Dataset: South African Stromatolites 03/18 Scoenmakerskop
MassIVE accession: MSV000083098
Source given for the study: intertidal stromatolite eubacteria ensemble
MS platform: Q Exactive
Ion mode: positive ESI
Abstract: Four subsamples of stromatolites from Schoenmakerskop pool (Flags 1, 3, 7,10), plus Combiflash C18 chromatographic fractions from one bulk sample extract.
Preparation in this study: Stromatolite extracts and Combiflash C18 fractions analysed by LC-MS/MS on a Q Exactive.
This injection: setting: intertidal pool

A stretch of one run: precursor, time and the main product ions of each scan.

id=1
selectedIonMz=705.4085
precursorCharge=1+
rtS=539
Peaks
377.0738(4)
409.0990(14)
427.1116(100)
705.4037(13)

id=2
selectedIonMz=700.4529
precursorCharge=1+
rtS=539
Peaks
253.0975(6)
281.0927(18)
309.0872(80)
311.1034(14)
327.0976(27)
337.0823(18)
355.0929(100)
373.1033(26)
387.1197(21)
405.1300(19)

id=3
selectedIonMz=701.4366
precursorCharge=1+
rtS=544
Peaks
267.0768(9)
269.0921(14)
295.0721(11)
297.0876(14)
313.0821(18)
323.0655(10)
341.0770(34)
359.0879(37)
373.1036(26)
391.1140(100)

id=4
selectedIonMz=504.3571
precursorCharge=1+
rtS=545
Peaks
142.1070(6)
151.8085(5)
196.9419(6)
249.0693(10)
275.2368(7)
305.1305(25)
361.1931(100)
417.2564(41)
473.3175(47)

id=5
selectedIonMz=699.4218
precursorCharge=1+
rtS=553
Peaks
83.0858(6)
283.0725(6)
284.0793(7)
301.0811(12)
302.0903(11)
329.0783(17)
343.0941(9)
347.0877(5)
389.0983(100)
421.1245(10)

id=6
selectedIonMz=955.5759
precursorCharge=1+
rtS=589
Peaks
310.0950(7)
323.1015(13)
325.1178(4)
341.1137(4)
351.0979(20)
369.1086(76)
387.1195(4)
401.1329(4)
419.1451(100)
697.4440(37)

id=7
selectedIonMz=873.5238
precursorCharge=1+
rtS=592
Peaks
81.0699(4)
91.9060(5)
461.1984(7)
462.2049(6)
535.2339(100)
575.5056(4)
576.5065(9)
594.2480(19)
595.2554(84)
873.5189(24)

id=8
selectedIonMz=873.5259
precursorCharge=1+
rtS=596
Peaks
81.0700(5)
95.0857(4)
461.1964(6)
507.2403(5)
535.2344(100)
576.5035(9)
594.2510(15)
595.2562(80)
600.5060(4)
873.5205(24)

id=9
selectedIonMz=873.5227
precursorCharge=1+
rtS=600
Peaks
81.0702(6)
91.9021(5)
91.9071(5)
95.0855(4)
535.2343(100)
575.5008(6)
576.5076(11)
594.2483(20)
595.2552(97)
600.5038(9)

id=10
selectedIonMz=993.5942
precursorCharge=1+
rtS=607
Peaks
91.9053(12)
547.2322(13)
609.2364(17)
623.2504(62)
624.2539(15)
651.2453(100)
683.2725(40)
857.6837(17)
929.5380(22)
961.5604(20)

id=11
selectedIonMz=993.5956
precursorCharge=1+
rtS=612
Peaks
515.2091(9)
564.2382(9)
595.2541(8)
623.2509(59)
624.2596(11)
651.2459(100)
683.2744(44)
857.6824(9)
929.5466(26)
961.5632(27)

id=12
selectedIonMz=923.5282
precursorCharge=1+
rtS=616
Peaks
88.0094(5)
186.0241(5)
532.6706(6)
534.0731(6)
551.2061(15)
569.2180(8)
595.1959(17)
645.2323(100)
923.5210(35)

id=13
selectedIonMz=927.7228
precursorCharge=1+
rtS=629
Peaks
192.8817(6)
223.1329(7)
332.7497(7)
335.2195(17)
347.1985(7)
407.0530(6)
615.5011(10)
629.4749(14)
880.9799(6)
927.7303(100)

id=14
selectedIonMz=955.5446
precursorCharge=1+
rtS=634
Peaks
523.2075(21)
525.1791(30)
530.2164(23)
551.1920(40)
555.1885(46)
595.1841(31)
617.2244(67)
627.2065(73)
645.2203(96)
677.2468(100)

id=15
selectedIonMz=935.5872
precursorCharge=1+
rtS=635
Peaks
523.2369(9)
551.2695(13)
563.2648(10)
579.2578(14)
597.2724(17)
625.2654(11)
639.2802(27)
656.2813(16)
657.2925(100)
935.5897(29)

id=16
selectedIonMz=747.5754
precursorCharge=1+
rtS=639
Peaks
83.0857(8)
197.0789(14)
491.3339(17)
573.4834(6)
690.8192(4)
747.5752(100)

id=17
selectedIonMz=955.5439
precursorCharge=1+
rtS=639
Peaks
513.1776(30)
525.1777(27)
551.1943(28)
555.1883(55)
583.2205(19)
595.1827(22)
617.2264(70)
627.2098(73)
645.2202(81)
677.2467(100)

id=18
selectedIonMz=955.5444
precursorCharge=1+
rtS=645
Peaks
513.1763(42)
525.1755(27)
551.1958(35)
555.1874(71)
572.1911(27)
595.1827(23)
617.2252(58)
627.2104(84)
645.2208(87)
677.2465(100)

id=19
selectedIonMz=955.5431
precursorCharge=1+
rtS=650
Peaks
513.1761(38)
523.1638(36)
551.1944(32)
555.1882(74)
572.1910(31)
595.1859(22)
617.2239(46)
627.2094(100)
645.2202(92)
677.2462(95)

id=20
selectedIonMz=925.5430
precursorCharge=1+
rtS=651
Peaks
81.0703(5)
91.9028(3)
95.0857(3)
539.2060(100)
615.2248(18)
628.5411(3)
647.2493(31)
925.5446(18)

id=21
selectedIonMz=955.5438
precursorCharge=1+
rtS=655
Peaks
513.1771(55)
523.1636(29)
551.1944(25)
555.1888(91)
572.1920(35)
595.1805(22)
617.2255(38)
627.2104(97)
645.2202(78)
677.2466(100)

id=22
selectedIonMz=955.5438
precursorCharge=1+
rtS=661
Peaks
513.1773(43)
523.1654(31)
551.1954(19)
555.1880(87)
572.1918(31)
595.1818(17)
617.2255(32)
627.2099(100)
645.2200(71)
677.2469(79)

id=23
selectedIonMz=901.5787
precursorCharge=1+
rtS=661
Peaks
485.2342(11)
503.2445(17)
515.2427(15)
531.2397(49)
559.2321(21)
563.2659(45)
591.2614(100)
622.2805(8)
623.2875(30)
869.5676(7)

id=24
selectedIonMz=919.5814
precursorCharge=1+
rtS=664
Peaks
505.2230(38)
554.2548(20)
563.2692(53)
567.2300(20)
581.2618(21)
591.2602(24)
609.2411(23)
623.2866(100)
641.2905(68)
919.5850(23)

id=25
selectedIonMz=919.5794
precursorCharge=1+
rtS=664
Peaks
505.2239(46)
549.2249(20)
563.2679(40)
567.2232(22)
581.2751(28)
591.2605(28)
609.2386(25)
623.2889(100)
641.2858(50)
887.5388(31)

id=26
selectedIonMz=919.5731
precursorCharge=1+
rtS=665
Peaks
505.2226(68)
554.2518(28)
563.2691(38)
567.2210(27)
581.2379(30)
591.2557(19)
609.2341(34)
623.2876(100)
641.2737(53)
887.5361(25)

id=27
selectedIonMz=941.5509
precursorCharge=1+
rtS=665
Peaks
91.9054(10)
288.8323(6)
516.2130(10)
543.2626(6)
569.2640(23)
572.2056(9)
587.2655(7)
631.2173(100)
663.2648(37)
941.5576(31)

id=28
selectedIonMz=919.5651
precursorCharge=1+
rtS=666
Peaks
505.2233(100)
549.2145(24)
554.2523(40)
563.2252(42)
567.2241(52)
581.2375(49)
609.2368(61)
623.2880(78)
641.2593(78)
887.5320(54)

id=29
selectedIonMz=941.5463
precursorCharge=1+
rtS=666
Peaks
78.0317(4)
516.2128(8)
569.2437(14)
572.2036(13)
613.2285(6)
631.2173(100)
634.1185(5)
645.2522(5)
663.2530(25)
941.5548(35)

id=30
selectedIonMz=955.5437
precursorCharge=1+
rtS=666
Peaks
513.1762(42)
523.1650(35)
551.1937(20)
555.1876(100)
572.1907(30)
595.1828(18)
617.2256(22)
627.2102(89)
645.2203(69)
677.2457(74)
